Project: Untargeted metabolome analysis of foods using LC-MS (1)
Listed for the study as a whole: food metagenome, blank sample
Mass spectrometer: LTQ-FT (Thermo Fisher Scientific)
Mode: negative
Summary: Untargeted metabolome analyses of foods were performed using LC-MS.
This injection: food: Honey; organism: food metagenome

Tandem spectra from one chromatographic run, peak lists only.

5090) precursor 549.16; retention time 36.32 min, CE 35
503.28 999
387.19 322
505.48 191
386.24 171
369.22 133
385.63 105
459.22 92
225.16 79
359.31 77
351.30 76
368.06 57
429.34 50
531.35 50
416.00 47
295.30 45
333.38 43
518.13 43
457.28 41
304.78 39
348.44 39
330.16 37
511.43 34

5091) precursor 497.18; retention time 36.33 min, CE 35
335.21 999
173.05 256
275.06 161
479.26 117
437.16 113
317.28 85
244.96 54
406.83 41
377.21 28
407.48 25
401.12 22

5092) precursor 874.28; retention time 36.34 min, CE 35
523.26 999
505.21 135
595.02 128
684.95 117
792.83 97
855.24 78
361.21 78
830.49 60
711.44 47
445.12 46
712.35 44
463.11 40
631.37 40
783.90 37
550.67 35
339.48 31
343.27 30
723.38 28
324.99 26
487.18 24
694.40 21

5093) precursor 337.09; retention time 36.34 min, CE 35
163.06 999
191.07 88
173.06 35
119.02 32

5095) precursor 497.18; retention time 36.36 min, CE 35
335.20 999
173.07 270
275.18 165
479.27 154
437.15 136
317.19 56
419.04 48
407.19 46
377.26 35
244.92 33

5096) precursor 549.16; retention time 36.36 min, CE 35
503.22 999
387.29 225
459.22 148
531.26 112
386.28 84
225.10 73
489.12 72
261.23 64
369.21 53
487.28 45
504.59 44
505.78 44
325.48 43
327.05 42
351.20 37
191.06 34
271.26 30
519.84 29
458.44 26
267.08 25
430.57 25
428.30 25

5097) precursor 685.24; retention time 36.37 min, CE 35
523.28 999
361.27 711
667.23 516
505.18 296
463.07 257
583.50 243
449.33 172
595.16 144
622.95 144
636.84 143
522.42 138
654.95 133
466.99 124
655.61 122
540.89 119
641.31 108
343.30 103
379.53 99
601.40 94
651.45 93
199.15 88
638.93 87

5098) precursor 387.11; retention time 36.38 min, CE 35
163.09 999
341.22 965
343.19 445
369.28 328
225.20 290
297.29 112
344.27 54
263.01 50
142.97 44
285.31 41
161.04 40
359.15 34
112.85 30
178.85 27
327.27 27
187.21 26
249.13 24
207.04 23
357.49 21

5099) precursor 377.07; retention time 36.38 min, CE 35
215.14 999
187.99 403
359.24 343
317.23 324
287.10 174
173.17 155
333.12 125
197.08 82
332.24 79
357.20 78
261.47 77
121.73 75
319.41 74
195.00 64
331.23 64
307.70 60
179.13 57
201.23 56
196.27 55
275.18 50
205.07 50
296.15 49

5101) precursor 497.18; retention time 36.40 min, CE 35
335.12 999
173.00 297
275.08 150
317.19 90
479.25 78
437.22 73
407.17 61
244.99 42

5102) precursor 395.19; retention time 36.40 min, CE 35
349.26 999
377.20 109
261.10 68
217.18 60
202.04 43
335.21 42
321.27 39
351.19 38
215.04 31
333.34 31
292.21 28
305.04 28
299.11 27
259.15 23
249.01 21
249.99 21

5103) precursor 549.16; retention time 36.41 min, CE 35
503.33 999
387.45 203
489.27 162
531.31 144
527.90 82
386.75 80
225.19 68
369.24 65
505.29 50
526.65 44
269.22 43
500.86 39
424.84 34
518.55 31
532.37 29
296.28 26
297.08 24
373.09 23
459.34 23
288.96 22
313.22 21
323.15 21

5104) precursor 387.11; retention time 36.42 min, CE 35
163.14 999
341.12 964
225.13 261
343.23 227
369.30 117
327.16 66
297.02 56
338.86 51
160.96 43
368.10 41
357.22 40
262.70 32
209.19 32
267.10 28
181.08 27
345.24 25
285.19 25
370.08 25
344.33 24
179.21 22
377.87 22
314.24 20

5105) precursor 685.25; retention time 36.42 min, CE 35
523.37 999
361.11 325
667.25 268
505.33 254
565.22 199
595.15 196
227.08 163
641.18 142
646.23 86
654.03 76
491.01 75
391.15 73
503.48 63
199.13 63
343.03 59
301.02 57
522.76 56
411.60 55
615.38 55
559.66 53
493.14 49
569.21 46

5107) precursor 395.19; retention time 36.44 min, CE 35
349.10 999
351.06 230
305.13 64
217.14 45
313.52 44
307.44 30
359.21 29
259.02 26
215.08 26
151.04 25
252.89 25
299.22 24
365.18 24
377.18 22
179.01 22

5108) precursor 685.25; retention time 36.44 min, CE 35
523.13 999
361.25 320
667.36 266
641.03 180
505.23 167
625.29 144
595.07 123
523.73 88
613.60 73
301.41 70
565.32 70
403.26 61
676.45 53
415.23 53
198.99 52
223.09 46
551.08 46
417.23 37
503.11 35
451.02 34
440.48 32
639.44 31

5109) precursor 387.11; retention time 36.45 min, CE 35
341.12 999
163.13 513
369.09 197
225.16 156
343.01 100
262.85 80
297.29 60
327.23 55
161.12 49
357.23 31
209.10 31
178.79 25
289.25 21
224.25 21
322.30 20

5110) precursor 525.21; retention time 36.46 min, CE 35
507.21 999
363.18 915
435.26 597
345.16 488
465.15 434
179.06 160
303.21 110
479.43 108
377.21 86
417.45 86
403.70 70
267.08 69
481.09 66
463.46 65
489.39 60
315.29 60
505.34 58
495.10 56
183.25 48
447.35 48
335.15 47
187.97 44

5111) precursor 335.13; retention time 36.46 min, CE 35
173.03 999
245.01 143
275.14 80
161.03 73
317.21 65
289.13 45
215.16 30
110.99 25
112.96 24
239.13 23

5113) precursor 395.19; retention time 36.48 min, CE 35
349.28 999
299.14 59
351.07 55
377.24 46
216.98 36
305.20 36
335.09 36
232.96 21
261.36 21

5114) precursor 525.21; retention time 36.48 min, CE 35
363.11 999
507.27 822
465.25 312
435.09 306
345.26 110
481.31 109
178.92 92
405.04 73
200.36 71
489.17 60
417.36 54
505.36 52
243.32 52
447.31 49
199.15 45
347.27 45
423.33 43
183.18 41
495.12 41
161.16 37
222.93 34
327.36 33

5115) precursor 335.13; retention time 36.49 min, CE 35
173.01 999
245.08 122
161.05 81
317.07 74
275.09 56
215.15 36
291.17 32
289.15 29
100.85 29
197.18 21

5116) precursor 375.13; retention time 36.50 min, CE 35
195.01 999
177.04 50
331.07 30
329.18 23
357.28 21

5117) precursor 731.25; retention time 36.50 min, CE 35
713.17 999
569.13 585
550.98 523
331.27 450
685.89 437
641.31 397
380.12 373
610.87 354
511.33 328
710.10 303
529.29 294
643.13 287
655.69 263
640.11 258
701.30 250
691.21 214
611.58 208
687.43 192
623.40 185
686.52 175
535.22 165
714.46 161

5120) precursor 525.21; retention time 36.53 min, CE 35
363.25 999
507.25 410
465.24 325
345.35 307
179.04 125
435.40 107
160.97 101
405.30 99
508.13 72
302.90 71
395.17 66
307.34 62
386.92 60
200.90 53
423.36 46
381.19 46
383.11 45
234.89 44
449.90 41
365.34 39
359.06 38
344.48 38

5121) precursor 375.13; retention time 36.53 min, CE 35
195.07 999
177.05 39
329.09 37
331.24 35

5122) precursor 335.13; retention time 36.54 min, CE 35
173.11 999
245.01 143
160.98 65
317.18 62
275.09 57
215.06 32
289.07 28
100.95 21

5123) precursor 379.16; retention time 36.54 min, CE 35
217.09 999
319.20 168
361.21 80
289.20 66
259.24 41
157.06 39
359.22 20

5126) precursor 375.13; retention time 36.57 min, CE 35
195.01 999
177.11 55
329.16 44
331.11 38

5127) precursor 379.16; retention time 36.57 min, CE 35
217.16 999
319.18 270
289.13 111
361.21 58
259.21 46
156.99 30
359.20 25

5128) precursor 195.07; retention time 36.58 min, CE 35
177.00 999

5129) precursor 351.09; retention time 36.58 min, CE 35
305.06 999
323.21 66
173.02 51
143.08 33
307.19 29
179.06 27
333.19 27
189.27 26
277.29 25
161.03 22

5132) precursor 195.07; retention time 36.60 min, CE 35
176.98 999

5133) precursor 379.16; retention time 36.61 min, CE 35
217.09 999
319.26 301
289.08 156
361.27 69
259.19 61
156.93 53
199.10 39
359.25 24
201.05 21

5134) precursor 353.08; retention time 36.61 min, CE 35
191.05 999
179.05 45
307.22 33
172.99 23

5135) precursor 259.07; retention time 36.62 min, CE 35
215.04 999

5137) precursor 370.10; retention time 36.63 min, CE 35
324.14 999
323.16 219

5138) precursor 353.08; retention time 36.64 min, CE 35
191.01 999
179.05 44
173.01 25

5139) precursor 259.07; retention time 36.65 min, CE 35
215.06 999

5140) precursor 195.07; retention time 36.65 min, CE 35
176.98 999

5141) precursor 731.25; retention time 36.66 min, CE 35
713.39 999
640.88 902
711.21 576
687.04 487
551.17 378
530.60 343
625.11 292
478.20 272
568.18 269
658.98 240
695.43 232
490.36 224
685.33 215
269.21 205
373.05 202
487.91 196
582.95 190
700.27 184
340.95 175
328.18 168
669.44 161
387.06 160

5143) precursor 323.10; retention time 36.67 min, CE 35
161.00 999
233.01 916
305.07 370
112.97 289
143.03 265
277.15 231
100.90 190
221.04 172
178.97 154
235.01 109
203.02 104
118.99 71
124.95 58
275.17 56
215.14 53
263.09 52
293.20 51
251.08 47
130.82 45
279.09 40
154.96 36
167.11 32

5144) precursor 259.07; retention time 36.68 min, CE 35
215.05 999

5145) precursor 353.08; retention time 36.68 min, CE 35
191.01 999
179.11 45

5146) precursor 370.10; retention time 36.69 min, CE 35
324.24 999
323.12 286

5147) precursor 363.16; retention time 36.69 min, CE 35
201.13 999
273.20 847
345.20 479
143.05 433
303.12 63
160.91 40
319.20 26

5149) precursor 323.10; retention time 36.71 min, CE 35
160.99 999
233.01 871
305.09 334
112.91 306
100.98 231
277.07 228
221.09 214
142.94 209
178.99 197
203.11 171
293.11 106
275.19 92
235.12 76
131.03 68
124.99 64
263.08 64
279.04 59
167.02 53
118.91 51
123.04 34
185.03 31
211.02 26

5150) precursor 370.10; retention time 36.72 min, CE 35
324.14 999
323.25 223

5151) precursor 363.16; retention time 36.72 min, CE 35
201.13 999
273.13 805
345.24 451
143.00 428
303.06 88
327.24 53
319.19 42
318.15 29
160.80 27
316.94 25
112.88 21
291.23 20

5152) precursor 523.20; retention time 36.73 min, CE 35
433.21 999
361.23 903
505.22 609
343.17 374
301.20 281
463.29 230
359.33 195
403.49 134
415.39 132
172.95 110
297.15 108
513.67 106
479.11 101
487.36 96
273.09 92
341.17 91
227.30 90
501.71 83
493.64 80
435.25 78
421.23 61
281.06 53

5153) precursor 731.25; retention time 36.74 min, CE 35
669.33 999
687.36 975
686.52 811
685.27 809
551.14 694
650.35 684
623.11 636
598.21 531
569.26 514
311.00 477
468.38 477
478.69 440
712.62 440
640.52 430
539.23 422
611.62 412
655.63 398
535.22 378
713.34 365
605.20 336
497.64 312
330.89 310

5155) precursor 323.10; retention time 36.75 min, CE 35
161.03 999
233.08 758
305.21 358
143.02 276
100.86 239
113.01 199
178.99 188
221.11 181
277.18 132
203.08 117
235.00 73
263.07 67
293.16 60
124.98 56
215.09 48
130.96 47
119.00 45
279.05 39
197.13 38
128.99 37
167.02 34
149.06 31

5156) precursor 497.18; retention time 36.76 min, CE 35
335.16 999
173.04 336
437.26 191
479.22 140
317.23 131
275.04 106
407.07 101
377.26 41
453.16 29
244.91 28
419.17 27

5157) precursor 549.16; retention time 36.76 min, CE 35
503.33 999
387.26 886
531.24 360
459.45 200
369.32 193
221.03 174
225.13 129
341.29 97
489.48 94
331.29 88
505.36 79
480.33 65
471.31 64
163.22 63
458.21 61
179.09 54
453.33 53
160.95 52
265.40 44
511.09 43
427.38 41
530.12 41

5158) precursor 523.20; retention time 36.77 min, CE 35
343.22 999
433.02 714
393.53 440
361.08 396
433.63 395
259.15 381
195.11 349
198.95 221
359.31 177
505.18 170
351.48 98
289.40 75
173.06 67
463.27 60

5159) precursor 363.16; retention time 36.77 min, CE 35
201.14 999
273.14 780
345.20 579
143.01 343
303.30 86
319.16 79
316.95 51
318.17 48
160.96 46
327.15 33
188.04 32
125.01 23

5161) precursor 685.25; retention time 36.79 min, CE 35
523.32 999
361.31 309
505.36 205
594.92 96
667.32 84
199.10 82
625.19 70
666.51 69
301.33 60
595.56 59
641.20 57
445.25 55
403.18 52
271.22 50
513.71 44
655.30 41
427.15 41
550.82 39
605.48 35
433.52 31
649.37 29
655.91 28

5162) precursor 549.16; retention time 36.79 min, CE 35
503.20 999
531.34 652
387.08 596
221.17 258
489.23 174
458.98 169
505.25 121
415.23 119
431.22 106
289.33 100
369.14 87
161.12 80
225.11 72
469.29 62
179.05 59
163.09 56
429.51 52
313.12 50
449.81 48
262.61 48
368.05 48
266.33 42

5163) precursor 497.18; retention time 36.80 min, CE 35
335.16 999
173.08 247
437.27 226
407.13 105
275.07 97
479.30 88
317.14 79
377.19 53
244.88 21
453.29 20

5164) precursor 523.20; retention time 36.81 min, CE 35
361.13 999
505.36 447
301.20 353
199.03 343
433.12 302
479.27 258
343.21 229
463.23 221
435.33 216
241.08 202
271.29 142
461.32 105
325.14 96
178.99 87
263.15 84
405.03 77
419.17 77
259.22 71
493.30 69
297.16 65
340.94 60
238.97 58

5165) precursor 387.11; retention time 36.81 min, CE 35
163.08 999
341.24 623
369.27 183
225.14 112
340.59 105
343.26 85
327.13 59
207.14 52
297.22 46
267.26 35
209.18 34
178.71 29
262.53 24
181.18 24
160.96 20

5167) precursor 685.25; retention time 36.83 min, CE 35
523.14 999
361.19 284
505.26 277
667.35 205
595.37 120
624.64 119
343.18 103
463.32 90
301.06 77
640.07 66
199.16 58
676.13 47
564.80 46
641.65 38
433.02 37
425.05 36
625.47 35
588.87 30
325.20 30
365.39 29
362.03 27
503.02 25

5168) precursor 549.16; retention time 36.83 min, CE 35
503.29 999
387.23 471
531.27 319
221.13 222
489.24 147
489.98 88
459.26 80
327.19 61
505.19 59
527.15 43
369.27 38
323.13 38
163.11 34
429.41 30
504.40 30
392.47 29
225.08 24
403.49 24
296.97 23
267.18 23
415.96 20
333.21 20
